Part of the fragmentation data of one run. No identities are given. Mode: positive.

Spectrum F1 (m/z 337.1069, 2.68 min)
m/z: 154.940 156.996 160.020 220.863 231.059 241.904 244.881 260.252 273.115 312.891 312.925 328.895 334.875 337.104
RelativeIntensity: 7 7 9 7 8 10 7 12 8 11 17 9 13 100

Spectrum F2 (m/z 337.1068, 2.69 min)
m/z: 196.993 252.936 256.018 263.874 283.903 288.893 313.216 314.206 322.242 324.347 326.879 333.863 333.898 337.108
RelativeIntensity: 8 6 12 8 8 9 6 6 8 7 7 7 7 100

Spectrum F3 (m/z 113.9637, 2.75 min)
m/z: 100.942 113.963
RelativeIntensity: 25 100

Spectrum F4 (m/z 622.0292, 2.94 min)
m/z: 267.925 285.210 305.900 324.877 416.948 478.010 479.197 481.087 482.919 514.773 520.001 558.090 596.832 622.030
RelativeIntensity: 10 10 9 7 9 10 16 10 8 8 10 8 10 100

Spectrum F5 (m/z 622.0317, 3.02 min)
m/z: 84.970 191.945 227.928 245.938 267.890 271.074 310.955 331.948 351.964 386.857 391.976 476.016 578.989 622.030
RelativeIntensity: 8 7 9 10 9 7 7 11 16 9 7 7 6 100

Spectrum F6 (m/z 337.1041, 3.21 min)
m/z: 172.998 174.878 208.126 221.147 243.210 253.015 274.979 288.898 295.022 312.931 327.193 331.003 332.769 337.104
RelativeIntensity: 7 7 7 6 6 8 9 12 6 8 7 9 10 100

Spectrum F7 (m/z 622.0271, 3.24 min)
m/z: 167.018 202.033 229.921 270.925 287.945 343.849 353.959 402.942 432.852 434.327 478.953 524.371 558.018 622.025
RelativeIntensity: 12 10 10 9 13 13 11 18 10 16 11 21 10 100

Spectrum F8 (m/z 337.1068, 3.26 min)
m/z: 130.964 253.144 268.037 278.987 279.148 296.950 300.887 301.334 311.188 315.001 321.312 329.656 330.961 337.103
RelativeIntensity: 11 7 12 12 10 9 12 13 11 9 8 14 8 100

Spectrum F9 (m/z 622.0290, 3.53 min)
m/z: 227.924 232.918 270.798 276.938 451.841 455.985 475.989 511.407 540.005 540.785 541.769 565.988 591.954 622.034
RelativeIntensity: 9 9 9 8 11 9 15 16 8 17 8 11 9 100

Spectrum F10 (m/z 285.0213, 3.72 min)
m/z: 94.068 108.044 130.019 156.013 157.017 158.001 211.108 217.022 219.045 222.013 247.091 255.100 257.155 285.025
RelativeIntensity: 2 9 7 100 5 2 2 2 3 2 2 2 2 69

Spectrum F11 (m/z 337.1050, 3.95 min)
m/z: 169.097 183.987 192.999 238.017 241.062 245.122 258.973 259.052 259.094 273.028 275.815 299.053 315.001 337.102
RelativeIntensity: 8 8 6 8 9 6 6 12 6 6 11 7 6 100

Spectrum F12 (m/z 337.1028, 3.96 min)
m/z: 149.020 170.869 197.058 214.958 215.064 246.903 251.022 266.955 272.774 279.092 300.967 313.167 322.841 337.107
RelativeIntensity: 12 5 10 5 8 6 7 13 5 12 5 5 8 100

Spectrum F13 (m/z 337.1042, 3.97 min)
m/z: 111.121 158.899 208.940 209.928 227.166 241.861 259.010 260.945 268.849 296.997 297.053 300.952 326.383 337.106
RelativeIntensity: 10 11 8 8 9 8 12 7 7 12 12 8 10 100

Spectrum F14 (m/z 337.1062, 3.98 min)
m/z: 92.060 149.060 205.045 211.152 240.162 267.910 267.931 295.026 307.983 313.949 315.366 323.900 334.796 337.106
RelativeIntensity: 11 11 9 10 11 10 11 10 11 11 11 10 11 100

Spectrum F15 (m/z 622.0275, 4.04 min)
m/z: 145.996 165.940 192.986 264.910 267.940 297.069 445.389 450.702 492.936 527.976 535.463 557.046 579.953 622.032
RelativeIntensity: 11 10 8 9 8 14 11 12 10 8 15 12 10 100

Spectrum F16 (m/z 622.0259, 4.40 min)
m/z: 203.958 294.943 334.119 393.975 403.832 411.986 453.407 455.979 469.161 522.545 550.057 555.438 595.724 622.025
RelativeIntensity: 11 9 11 17 10 10 11 15 11 12 10 18 10 100

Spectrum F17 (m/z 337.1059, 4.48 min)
m/z: 133.088 228.079 238.938 251.071 272.925 304.959 308.894 313.087 323.273 325.992 326.122 331.162 335.118 337.109
RelativeIntensity: 8 9 9 7 8 9 6 7 10 7 9 10 8 100

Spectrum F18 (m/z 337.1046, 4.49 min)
m/z: 89.062 185.941 216.820 227.130 235.978 244.908 244.974 261.983 296.211 310.920 313.156 313.213 317.017 337.104
RelativeIntensity: 8 9 10 9 9 8 9 9 9 9 9 9 8 100

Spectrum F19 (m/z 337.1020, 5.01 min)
m/z: 149.941 200.016 201.093 206.039 210.954 224.963 242.924 246.050 253.010 269.131 276.997 281.131 303.238 337.103
RelativeIntensity: 9 10 16 14 17 13 18 11 12 11 16 14 11 100

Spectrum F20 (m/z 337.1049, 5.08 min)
m/z: 114.973 149.064 164.941 179.020 194.019 208.073 222.003 235.043 252.878 277.144 280.099 294.963 314.917 337.102
RelativeIntensity: 10 13 11 11 11 10 10 11 13 15 12 12 10 100

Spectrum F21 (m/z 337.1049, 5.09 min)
m/z: 123.119 133.083 175.000 178.104 198.884 211.068 241.998 292.874 295.076 295.921 300.935 329.998 335.159 337.105
RelativeIntensity: 8 8 8 7 9 6 11 7 7 7 7 9 8 100

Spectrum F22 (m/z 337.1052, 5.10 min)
m/z: 170.017 199.997 210.922 216.015 220.913 238.988 250.028 273.018 283.866 295.198 301.946 303.011 335.237 337.106
RelativeIntensity: 9 8 7 8 7 6 9 8 7 7 9 8 11 100

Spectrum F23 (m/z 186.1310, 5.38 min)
m/z: 116.004 128.970 141.970 145.105 146.099 157.062 163.115 164.116 167.148 170.945 177.957 181.123 182.022 186.134
RelativeIntensity: 11 8 8 33 8 14 100 9 9 9 8 9 9 9

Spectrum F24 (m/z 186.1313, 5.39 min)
m/z: 112.959 140.954 144.005 145.106 145.929 153.957 155.980 157.071 163.118 164.120 180.087 181.122 182.069 186.132
RelativeIntensity: 13 17 16 39 15 12 14 13 100 36 14 19 15 15

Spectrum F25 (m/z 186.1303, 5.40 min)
m/z: 79.020 107.048 114.961 126.960 127.098 130.999 145.103 156.064 158.010 162.008 163.115 167.137 176.027 186.130
RelativeIntensity: 10 8 10 8 21 11 16 11 10 16 100 25 8 22

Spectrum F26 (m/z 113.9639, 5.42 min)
m/z: 81.996 90.947 92.004 100.941 101.004 101.943 113.964
RelativeIntensity: 12 15 9 15 9 11 100

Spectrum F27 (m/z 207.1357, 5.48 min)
m/z: 121.064 125.984 137.979 140.036 149.982 155.033 158.960 159.963 185.980 191.093 200.109 200.926 205.125 207.136
RelativeIntensity: 11 12 13 13 12 10 12 10 11 15 13 10 11 100

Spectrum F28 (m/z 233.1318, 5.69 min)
m/z: 127.054 143.038 153.063 167.948 176.060 191.092 204.090 205.100 206.110 215.088 217.101 218.111 219.110 233.130
RelativeIntensity: 14 11 14 11 12 15 13 19 11 12 17 17 21 100

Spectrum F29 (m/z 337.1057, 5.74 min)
m/z: 136.934 137.007 140.076 149.058 179.062 212.875 217.012 230.029 251.934 289.143 300.929 303.109 335.318 337.106
RelativeIntensity: 9 13 9 12 9 10 8 16 8 10 11 9 13 100

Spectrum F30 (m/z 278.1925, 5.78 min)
m/z: 84.081 105.074 153.070 155.081 191.087 192.093 204.097 205.105 207.125 218.119 233.130 255.066 262.057 278.192
RelativeIntensity: 10 11 7 6 20 17 6 18 6 13 9 5 10 100

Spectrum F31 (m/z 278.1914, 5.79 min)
m/z: 105.067 129.066 155.089 174.046 174.907 183.909 191.086 193.104 203.084 205.105 218.114 233.130 234.132 278.194
RelativeIntensity: 49 9 11 10 10 11 28 13 17 17 12 31 14 100

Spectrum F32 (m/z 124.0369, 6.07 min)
m/z: 123.051 123.949 123.967 124.037 124.087
RelativeIntensity: 12 8 16 100 21

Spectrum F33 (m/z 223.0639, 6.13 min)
m/z: 137.096 149.999 156.064 161.018 165.026 172.983 184.981 197.948 203.978 207.030 209.969 210.017 216.005 223.064
RelativeIntensity: 13 13 17 10 10 13 10 17 18 58 13 13 18 100

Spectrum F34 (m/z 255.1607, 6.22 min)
m/z: 151.111 151.160 158.013 191.008 191.969 194.830 195.139 227.883 229.917 234.958 239.959 240.994 246.940 255.164
RelativeIntensity: 11 11 11 12 10 16 100 11 12 13 16 14 11 35

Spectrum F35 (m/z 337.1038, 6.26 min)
m/z: 148.898 172.995 177.058 191.998 194.035 252.886 256.027 259.154 270.932 272.955 276.992 319.991 327.381 337.107
RelativeIntensity: 12 13 15 9 9 11 14 10 13 9 9 10 12 100

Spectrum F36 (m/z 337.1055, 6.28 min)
m/z: 175.980 176.973 189.005 201.869 207.014 244.922 247.084 260.035 277.149 277.213 295.196 315.936 335.327 337.106
RelativeIntensity: 11 14 10 11 12 15 12 10 10 14 10 12 15 100

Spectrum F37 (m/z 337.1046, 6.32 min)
m/z: 84.973 147.941 149.019 193.046 243.038 247.017 276.047 298.816 305.785 309.158 313.203 318.908 331.214 337.102
RelativeIntensity: 8 8 6 6 6 7 8 7 7 13 8 8 15 100

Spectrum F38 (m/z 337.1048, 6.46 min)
m/z: 87.043 123.120 125.094 204.927 248.855 296.886 306.933 308.969 309.953 316.874 320.984 326.106 334.867 337.106
RelativeIntensity: 12 11 11 14 12 15 12 12 11 13 17 11 12 100

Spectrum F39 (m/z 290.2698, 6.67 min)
m/z: 88.078 97.995 122.080 173.003 189.995 212.885 219.880 242.239 243.243 248.172 257.062 290.268
RelativeIntensity: 7 7 6 6 6 6 4 10 6 4 3 100

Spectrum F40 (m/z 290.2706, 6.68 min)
m/z: 118.087 122.079 150.055 215.995 239.916 240.846 242.210 242.246 242.275 246.131 253.960 271.964 283.064 290.270
RelativeIntensity: 5 6 4 5 4 4 6 20 4 5 4 5 5 100

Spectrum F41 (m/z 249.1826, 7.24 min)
m/z: 95.089 99.986 179.048 180.081 187.967 195.067 200.997 214.964 229.926 229.997 235.937 241.133 244.993 249.183
RelativeIntensity: 8 8 8 8 10 10 8 11 10 8 14 9 11 100

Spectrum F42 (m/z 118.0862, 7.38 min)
m/z: 117.070 117.963 118.086
RelativeIntensity: 11 8 100

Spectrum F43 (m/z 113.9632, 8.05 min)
m/z: 82.994 90.948 91.004 92.000 94.986 100.008 100.942 101.004 111.020 113.965
RelativeIntensity: 33 17 73 100 18 25 17 14 37 73

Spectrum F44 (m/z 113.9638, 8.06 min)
m/z: 81.997 83.064 90.010 90.948 91.000 91.994 92.998 100.940 103.011 108.955 113.962
RelativeIntensity: 100 13 39 70 27 24 63 46 32 35 61

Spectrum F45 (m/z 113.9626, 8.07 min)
m/z: 89.954 91.001 91.999 99.947 100.009 100.944 103.011 107.989 108.013 113.963
RelativeIntensity: 7 13 19 11 11 8 9 12 18 100

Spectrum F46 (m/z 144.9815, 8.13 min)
m/z: 84.958 97.987 98.968 104.010 112.966 121.965 123.964 131.958 133.038 133.973 144.983
RelativeIntensity: 7 7 9 20 10 100 12 37 10 7 52

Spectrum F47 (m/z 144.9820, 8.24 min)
m/z: 84.965 97.988 103.955 120.878 121.966 122.966 123.965 131.961 138.081 144.985
RelativeIntensity: 7 5 9 3 100 6 12 43 6 57

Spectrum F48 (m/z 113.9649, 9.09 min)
m/z: 81.994 82.995 86.990 90.952 91.000 94.005 100.007 101.974 103.007 104.009 104.985 113.963
RelativeIntensity: 61 14 13 28 60 14 17 12 14 9 12 100

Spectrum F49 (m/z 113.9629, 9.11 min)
m/z: 81.995 90.013 91.000 91.999 100.007 100.943 102.005 102.954 103.947 104.007
RelativeIntensity: 31 35 100 70 30 24 36 27 34 71

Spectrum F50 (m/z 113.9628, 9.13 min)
m/z: 81.996 82.996 90.948 91.003 92.003 100.009 100.945 103.016 104.008 108.951 110.939 113.962
RelativeIntensity: 44 17 20 100 16 16 11 21 12 13 10 60

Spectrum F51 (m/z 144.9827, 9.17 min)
m/z: 84.960 103.956 121.966 122.971 123.962 131.962 132.959 133.963 144.981
RelativeIntensity: 5 4 100 4 11 55 4 6 57

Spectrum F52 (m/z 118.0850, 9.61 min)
m/z: 107.943 118.087
RelativeIntensity: 16 100

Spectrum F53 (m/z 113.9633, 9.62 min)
m/z: 84.921 90.949 91.000 92.000 100.941 101.003 103.013 104.005 111.016 113.963
RelativeIntensity: 22 49 100 50 21 25 37 26 26 59

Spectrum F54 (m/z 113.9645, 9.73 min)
m/z: 81.993 90.949 91.001 91.998 99.944 101.006 103.013 113.964
RelativeIntensity: 44 59 100 79 27 65 43 38

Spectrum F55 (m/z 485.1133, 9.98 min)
m/z: 206.934 216.010 288.045 316.953 330.042 375.165 396.116 397.885 411.049 421.900 423.173 460.149 460.858 485.116
RelativeIntensity: 4 4 4 3 3 4 4 4 3 5 5 3 4 100

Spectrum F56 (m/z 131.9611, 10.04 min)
m/z: 111.021 121.965 123.973 131.961
RelativeIntensity: 8 100 5 18

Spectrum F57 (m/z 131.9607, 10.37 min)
m/z: 86.092 97.010 98.940 118.994 121.965 124.010 131.961
RelativeIntensity: 4 9 9 9 100 5 35

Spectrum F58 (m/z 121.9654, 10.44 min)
m/z: 80.952 98.019 121.965
RelativeIntensity: 5 6 100

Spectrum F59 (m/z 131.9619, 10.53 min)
m/z: 109.942 121.941 121.966 131.962
RelativeIntensity: 6 9 100 13

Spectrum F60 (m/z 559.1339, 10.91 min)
m/z: 223.060 227.043 286.999 300.063 301.069 315.859 356.069 484.785 499.167 559.134
RelativeIntensity: 7 5 10 6 6 5 7 5 5 100

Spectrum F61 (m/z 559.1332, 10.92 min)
m/z: 99.044 166.090 225.076 247.953 262.931 292.850 299.088 358.073 371.092 373.121 374.095 491.222 533.116 559.133
RelativeIntensity: 3 3 2 3 2 3 3 3 4 5 5 3 2 100

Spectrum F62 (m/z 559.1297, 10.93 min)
m/z: 181.059 215.990 225.049 301.060 357.083 358.066 368.954 373.051 373.127 454.781 496.961 543.995 550.406 559.132
RelativeIntensity: 5 4 4 6 3 3 6 4 4 3 5 3 4 100

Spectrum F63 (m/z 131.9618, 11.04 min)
m/z: 102.882 105.940 107.941 111.024 113.059 121.966 122.986 131.962
RelativeIntensity: 2 3 3 5 5 100 6 48

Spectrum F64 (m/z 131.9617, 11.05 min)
m/z: 107.941 121.966 122.043 122.062 131.962
RelativeIntensity: 5 100 4 6 38

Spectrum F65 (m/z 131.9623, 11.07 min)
m/z: 88.051 103.962 116.969 117.933 118.939 121.966 123.966 131.961
RelativeIntensity: 5 4 6 6 5 100 2 67

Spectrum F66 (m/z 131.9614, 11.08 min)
m/z: 89.939 107.942 112.017 119.932 121.967 122.971 131.960
RelativeIntensity: 3 7 4 5 100 4 32

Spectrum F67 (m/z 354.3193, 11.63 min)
m/z: 75.046 87.022 101.053 103.019 115.060 129.072 294.942 295.270 313.290 331.305 332.307 339.218 349.314 354.316
RelativeIntensity: 8 7 7 7 7 7 8 9 34 100 22 8 12 71

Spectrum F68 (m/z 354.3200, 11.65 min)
m/z: 87.975 129.072 131.091 153.166 189.074 209.086 295.283 301.903 313.295 331.304 332.296 337.876 349.317 354.318
RelativeIntensity: 23 15 11 13 13 15 12 11 50 100 18 14 12 52

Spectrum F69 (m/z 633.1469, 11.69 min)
m/z: 207.030 214.987 223.057 224.069 226.042 248.985 283.267 285.996 341.006 358.067 371.116 373.093 447.121 633.153
RelativeIntensity: 10 6 7 6 6 6 13 7 7 8 6 13 12 100

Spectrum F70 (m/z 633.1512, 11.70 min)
m/z: 223.059 224.062 250.975 299.075 315.955 357.080 358.064 359.026 371.095 373.098 374.104 445.127 587.151 633.149
RelativeIntensity: 3 3 3 5 3 3 5 2 5 10 5 3 3 100

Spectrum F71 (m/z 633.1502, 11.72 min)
m/z: 80.949 224.055 301.026 317.101 357.067 359.059 371.104 372.098 373.103 430.099 447.119 605.481 610.013 633.148
RelativeIntensity: 2 2 2 2 5 3 7 3 6 3 3 2 2 100

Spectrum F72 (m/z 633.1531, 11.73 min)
m/z: 177.016 223.098 225.058 267.994 333.829 371.117 373.099 406.982 430.098 572.402 619.425 626.251 626.637 633.148
RelativeIntensity: 6 6 7 5 5 7 10 5 7 5 5 5 5 100

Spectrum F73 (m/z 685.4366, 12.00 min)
m/z: 101.055 195.974 196.073 249.926 277.795 312.131 358.762 369.821 637.882 643.515 681.642 682.368 683.082 685.443
RelativeIntensity: 3 4 3 3 3 3 3 4 3 3 3 4 4 100

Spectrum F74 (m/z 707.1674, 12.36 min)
m/z: 190.013 221.113 223.035 229.109 264.857 265.021 279.123 297.069 318.139 372.092 431.083 520.643 565.523 707.166
RelativeIntensity: 6 6 8 6 10 12 7 6 6 11 7 6 6 100

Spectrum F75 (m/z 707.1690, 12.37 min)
m/z: 168.036 224.046 225.039 229.079 285.013 287.009 295.909 299.081 357.049 367.271 371.106 373.098 434.955 707.171
RelativeIntensity: 1 2 2 1 2 1 2 2 2 1 2 2 1 100

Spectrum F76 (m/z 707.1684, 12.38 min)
m/z: 95.046 209.029 223.067 225.038 298.086 371.081 371.102 372.099 429.091 431.087 445.110 446.116 447.131 707.170
RelativeIntensity: 2 2 1 2 2 1 2 3 2 2 2 2 2 100

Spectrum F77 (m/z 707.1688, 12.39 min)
m/z: 125.054 213.113 279.117 281.029 299.067 357.079 373.103 414.905 431.085 446.121 567.237 575.380 667.507 707.166
RelativeIntensity: 2 2 2 2 4 4 3 3 3 4 2 3 3 100

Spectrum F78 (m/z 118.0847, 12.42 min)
m/z: 76.932 88.004 118.087
RelativeIntensity: 10 9 100

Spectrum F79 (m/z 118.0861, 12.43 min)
m/z: 107.892 108.018 108.098 118.087
RelativeIntensity: 9 6 5 100

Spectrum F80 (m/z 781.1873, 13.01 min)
m/z: 201.103 294.942 342.016 342.775 371.106 373.100 399.055 458.801 505.157 556.849 634.423 689.745 779.524 781.184
RelativeIntensity: 3 3 6 3 5 4 4 3 4 5 3 3 3 100

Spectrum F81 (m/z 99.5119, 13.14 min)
m/z: 78.997 88.003 89.001 93.001 97.008 98.006
RelativeIntensity: 43 100 14 15 59 39

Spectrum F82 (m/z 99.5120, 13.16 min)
m/z: 79.993 88.004 89.002 92.998 97.009 98.003
RelativeIntensity: 22 100 36 29 74 30

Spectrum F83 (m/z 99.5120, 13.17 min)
m/z: 76.931 88.004 97.009 98.006
RelativeIntensity: 7 31 100 22

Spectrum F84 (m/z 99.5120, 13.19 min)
m/z: 78.999 79.996 84.000 88.004 89.002 91.984 97.009 98.004
RelativeIntensity: 40 58 22 100 77 20 73 43

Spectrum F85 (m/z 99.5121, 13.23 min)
m/z: 74.939 78.002 78.999 79.998 83.998 88.005 89.001 89.949 90.002 91.009 92.948 96.013 97.010 98.007
RelativeIntensity: 13 8 5 8 13 100 25 5 10 6 5 6 98 40

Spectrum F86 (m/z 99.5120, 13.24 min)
m/z: 74.924 78.001 79.000 79.993 84.988 85.003 87.006 88.004 88.024 89.002 92.949 93.002 97.009 98.006
RelativeIntensity: 3 5 27 8 3 4 4 100 3 30 3 4 99 43

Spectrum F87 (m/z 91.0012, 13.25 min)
m/z: 78.998 79.996 83.902 83.995 84.993 87.893 88.004 88.074 89.002
RelativeIntensity: 21 7 2 5 1 1 100 2 25

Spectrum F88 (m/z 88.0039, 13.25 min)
m/z: 77.500 82.986 85.006 86.004
RelativeIntensity: 100 31 78 29

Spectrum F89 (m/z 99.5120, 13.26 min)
m/z: 79.000 79.994 83.993 88.004 89.001 91.972 97.010 97.030 98.004
RelativeIntensity: 21 6 4 100 38 3 67 3 27

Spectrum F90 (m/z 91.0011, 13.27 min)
m/z: 74.941 78.999 79.996 83.997 86.019 88.004 89.002 89.098 91.002
RelativeIntensity: 1 36 6 9 2 100 38 1 1

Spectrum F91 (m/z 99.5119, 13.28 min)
m/z: 78.999 79.018 79.997 86.938 87.003 88.005 89.002 91.006 91.937 97.009 97.066 97.117 97.980 98.007
RelativeIntensity: 20 5 20 4 4 72 33 5 6 100 4 6 5 31

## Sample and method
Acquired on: maXis 4G
Study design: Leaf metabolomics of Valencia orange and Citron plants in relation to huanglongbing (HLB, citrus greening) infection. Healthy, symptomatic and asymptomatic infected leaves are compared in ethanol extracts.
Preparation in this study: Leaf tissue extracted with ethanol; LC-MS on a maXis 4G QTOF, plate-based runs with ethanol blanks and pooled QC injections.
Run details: run type: pooled QC
Study: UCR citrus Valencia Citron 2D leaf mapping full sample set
